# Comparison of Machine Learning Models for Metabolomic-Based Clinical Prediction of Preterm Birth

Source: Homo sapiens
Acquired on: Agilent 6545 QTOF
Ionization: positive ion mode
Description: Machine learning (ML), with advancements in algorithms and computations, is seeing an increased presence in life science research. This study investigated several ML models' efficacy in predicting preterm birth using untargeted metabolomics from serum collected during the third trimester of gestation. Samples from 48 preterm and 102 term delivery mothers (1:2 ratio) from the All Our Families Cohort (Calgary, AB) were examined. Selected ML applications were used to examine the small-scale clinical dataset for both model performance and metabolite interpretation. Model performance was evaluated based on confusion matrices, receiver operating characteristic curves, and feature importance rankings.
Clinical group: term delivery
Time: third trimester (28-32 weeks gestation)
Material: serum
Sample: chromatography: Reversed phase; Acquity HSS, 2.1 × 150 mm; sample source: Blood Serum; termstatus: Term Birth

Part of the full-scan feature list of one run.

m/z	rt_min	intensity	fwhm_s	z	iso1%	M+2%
104.106	9.34	1.0e3	5	-	-	-
115.963	9.34	9.8e2	99	-	-	-
431.296	9.34	6.1e3	6	1	23	-
482.322	9.34	1.4e3	7	-	-	-
549.843	9.35	1.5e3	13	2	47	-
321.202	9.35	8.8e2	8	-	-	-
709.469	9.36	5.9e3	11	1	31	7
326.195	9.37	5.5e3	4	-	-	-
745.353	9.37	1.7e3	3	1	41	-
546.863	9.37	1.5e3	11	1	21	-
354.226	9.37	1.2e3	4	-	-	-
704.513	9.37	1.2e3	12	-	-	-
365.171	9.37	1.2e3	5	1	28	-
415.210	9.39	7.2e3	4	1	24	-
527.328	9.39	4.0e3	12	-	-	-
549.341	9.39	3.0e3	14	-	-	-
453.166	9.39	2.2e3	4	1	27	-
227.082	9.39	1.4e3	4	-	-	-
366.228	9.39	1.2e3	12	2	41	-
851.395	9.40	1.8e3	3	1	46	-
124.964	9.40	1.1e3	77	-	-	-
118.122	9.40	1.0e3	126	-	-	-
329.208	9.41	4.2e3	9	1	18	-
524.850	9.41	2.0e3	12	2	53	-
298.200	9.42	1.8e3	5	1	23	-
349.197	9.42	3.6e3	4	1	19	-
527.830	9.42	2.2e3	12	2	37	-
439.228	9.42	1.2e3	4	-	-	-
359.181	9.43	2.7e3	10	-	-	-
660.487	9.43	1.4e3	11	-	-	-
186.185	9.44	2.6e3	3	-	-	-
506.317	9.44	9.2e2	14	-	-	-
291.155	9.45	1.1e3	5	-	-	-
276.195	9.45	9.2e2	4	-	-	-
505.314	9.45	5.6e3	14	2	43	-
69.994	9.45	4.2e3	91	-	-	-
502.837	9.45	2.6e3	12	2	52	-
666.414	9.45	9.0e2	2	-	-	-
91.504	9.46	3.2e3	75	-	-	-
485.145	9.46	3.1e3	4	1	21	-
325.176	9.46	1.3e3	7	-	-	-
478.291	9.47	3.3e3	3	1	23	11
70.991	9.47	1.7e3	69	-	-	-
281.173	9.47	1.5e3	4	1	19	-
445.197	9.47	1.2e3	10	-	-	-
500.273	9.47	9.8e2	4	1	30	-
91.007	9.47	1.3e3	74	-	-	-
265.108	9.47	1.0e3	4	-	-	-
513.244	9.48	3.1e3	4	1	27	-
337.161	9.48	2.1e3	4	1	23	-
483.303	9.49	5.8e3	13	2	51	-
295.187	9.49	1.5e3	8	-	-	-
607.383	9.49	8.9e2	12	2	62	-
337.103	9.49	2.5e3	3	1	20	-
480.824	9.50	2.7e3	13	2	51	-
387.270	9.50	2.2e3	7	-	-	-
323.218	9.50	9.6e2	8	-	-	-
184.985	9.50	1.0e3	41	-	-	-
359.218	9.51	1.8e3	6	1	26	-
502.291	9.51	1.7e3	4	1	35	-
526.292	9.51	1.1e3	3	-	-	-
239.127	9.51	1.1e3	3	-	-	-
332.138	9.51	9.7e2	4	-	-	-
317.171	9.52	3.2e3	4	1	19	-
368.114	9.52	2.8e3	3	1	19	60
346.132	9.52	2.6e3	4	1	16	60
287.632	9.52	1.5e3	5	-	-	-
956.523	9.52	1.4e3	3	1	47	-
287.129	9.52	1.3e3	5	-	-	-
289.631	9.52	9.3e2	5	-	-	-
627.298	9.53	2.7e3	3	1	29	-
288.633	9.53	2.4e3	4	-	-	-
539.312	9.53	2.3e3	3	2	51	-
887.446	9.53	2.0e3	3	1	42	66
836.502	9.53	1.2e3	3	1	42	-
610.307	9.53	3.0e3	3	1	27	-
604.290	9.53	1.4e3	4	1	28	-
104.106	9.53	1.3e3	5	-	-	-
484.306	9.53	9.4e2	13	-	-	-
279.156	9.54	4.6e3	7	-	-	-
260.638	9.55	2.4e3	4	2	32	-
472.310	9.55	9.0e2	13	2	57	-
289.135	9.55	8.9e2	5	-	-	-
616.461	9.55	1.5e3	11	1	33	-
283.187	9.55	1.0e3	13	-	-	-
644.401	9.56	1.3e3	13	2	70	-
568.336	9.56	4.2e3	4	1	25	8
590.320	9.56	3.0e3	3	1	26	-
200.200	9.56	1.4e3	4	-	-	-
140.068	9.57	3.5e3	11	-	-	-
458.811	9.57	2.9e3	10	-	-	-
619.910	9.57	1.2e3	12	-	-	-
389.264	9.57	8.8e2	7	-	-	-
622.890	9.57	1.3e3	11	-	-	-
291.646	9.58	5.1e3	4	2	36	-
357.277	9.58	1.7e3	4	1	24	-
365.192	9.59	1.5e3	6	-	-	-
565.260	9.59	1.1e3	8	-	-	-
391.207	9.60	9.0e2	8	-	-	-
450.297	9.60	1.0e3	12	-	-	-
347.160	9.60	8.8e2	4	-	-	-
461.289	9.61	7.0e3	10	2	44	-
459.313	9.61	1.5e3	10	2	34	-
620.412	9.61	9.0e2	10	-	-	-
622.388	9.61	1.9e3	11	1	28	-
377.192	9.61	9.7e2	5	-	-	-
347.181	9.62	1.1e3	5	-	-	-
168.578	9.62	1.1e3	4	-	-	-
600.375	9.62	2.9e3	8	2	53	-
597.897	9.63	1.6e3	9	2	63	-
359.237	9.63	1.0e3	4	-	-	-
481.276	9.63	1.5e3	3	1	28	-
252.126	9.63	8.8e2	3	-	-	-
335.218	9.64	2.7e3	3	-	-	-
547.284	9.64	2.7e3	3	-	-	-
436.798	9.64	2.5e3	7	2	55	-
313.096	9.64	2.1e3	3	-	-	-
513.244	9.64	1.8e3	3	1	31	-
282.623	9.64	1.8e3	3	2	35	-
311.125	9.64	1.7e3	3	1	17	45
572.435	9.64	1.6e3	9	-	-	-
367.207	9.64	1.1e3	3	-	-	-
899.588	9.64	1.0e3	13	-	-	-
522.255	9.64	9.7e2	3	1	31	-
258.623	9.65	5.2e3	3	2	32	-
548.275	9.65	3.3e3	3	1	22	-
439.235	9.65	1.6e3	3	1	20	-
211.100	9.65	9.5e2	3	-	-	-
317.171	9.65	2.8e3	2	1	17	-
285.102	9.65	9.7e2	3	-	-	-
439.276	9.66	6.1e3	7	2	39	-
578.362	9.66	2.9e3	16	-	-	-
270.623	9.66	2.9e3	2	-	-	-
435.197	9.66	1.8e3	9	1	20	-
293.150	9.66	1.7e3	2	1	24	27
485.309	9.66	1.1e3	5	-	-	-
493.275	9.66	1.0e3	3	-	-	-
271.128	9.66	9.4e2	2	-	-	-
524.273	9.67	4.4e3	3	-	-	-
334.197	9.67	1.3e3	6	-	-	-
627.297	9.67	2.5e3	2	-	-	-
518.288	9.67	9.7e2	2	2	46	-
303.646	9.68	2.0e3	5	2	33	-
855.563	9.68	1.9e3	10	1	43	-
835.979	9.68	1.2e3	4	2	71	-
530.288	9.68	1.1e3	3	2	52	-
604.290	9.70	2.6e3	8	1	30	12
287.129	9.70	2.2e3	8	-	-	-
546.795	9.70	2.2e3	5	-	-	-
558.292	9.70	2.1e3	7	-	-	-
281.643	9.70	1.1e3	6	-	-	-
288.633	9.70	6.5e3	7	2	36	-
547.297	9.70	2.9e3	4	2	52	-
289.631	9.70	2.7e3	7	2	32	-
550.301	9.70	2.2e3	4	2	54	-
807.964	9.70	1.5e3	3	2	106	-
483.246	9.70	1.4e3	6	1	23	-
832.969	9.70	1.1e3	4	2	91	-
619.255	9.70	1.0e3	8	1	31	-
294.205	9.70	9.8e2	6	-	-	-
806.461	9.70	9.2e2	3	2	135	-
548.298	9.71	4.3e3	4	2	58	-
287.632	9.71	3.6e3	7	2	29	-
564.306	9.71	1.2e3	7	-	-	-
271.657	9.71	1.3e3	6	2	48	-
200.200	9.72	5.0e3	4	-	-	-
810.977	9.72	3.8e3	3	2	91	-
558.793	9.72	1.1e3	5	-	-	-
819.963	9.72	9.5e2	4	2	70	-
563.311	9.73	2.4e3	6	2	62	-
560.297	9.73	2.0e3	5	2	51	-
826.487	9.73	1.6e3	6	2	55	-
607.400	9.73	1.3e3	4	1	29	-
813.986	9.73	5.2e3	4	2	88	-
559.295	9.73	1.6e3	6	2	46	-
822.977	9.73	1.4e3	4	2	91	-
299.632	9.73	1.1e3	5	2	36	-
811.537	9.74	3.5e3	9	1	38	9
562.301	9.74	1.1e3	5	2	39	-
576.386	9.74	1.1e3	14	-	-	-
563.374	9.74	2.0e3	5	1	27	-
825.986	9.74	1.8e3	6	1	49	-
519.348	9.75	3.1e3	4	-	-	-
300.633	9.75	2.0e3	5	2	37	-
634.307	9.75	1.4e3	5	-	-	-
514.393	9.75	1.1e3	4	1	24	-
226.216	9.75	9.1e2	5	-	-	-
255.193	9.76	3.0e3	7	1	12	-
470.367	9.76	1.4e3	4	1	29	-
628.294	9.76	9.3e2	7	1	35	-
475.323	9.77	4.6e3	4	1	23	-
453.244	9.77	3.6e3	4	1	19	-
575.884	9.77	1.6e3	16	-	-	-
578.864	9.77	1.5e3	16	2	51	-
382.315	9.77	9.0e2	4	-	-	-
426.341	9.78	1.2e3	4	-	-	-
219.195	9.79	4.2e3	4	1	14	-
236.221	9.79	1.7e3	4	-	-	-
314.340	9.79	1.1e3	9	-	-	-
417.263	9.79	5.5e3	9	2	39	-
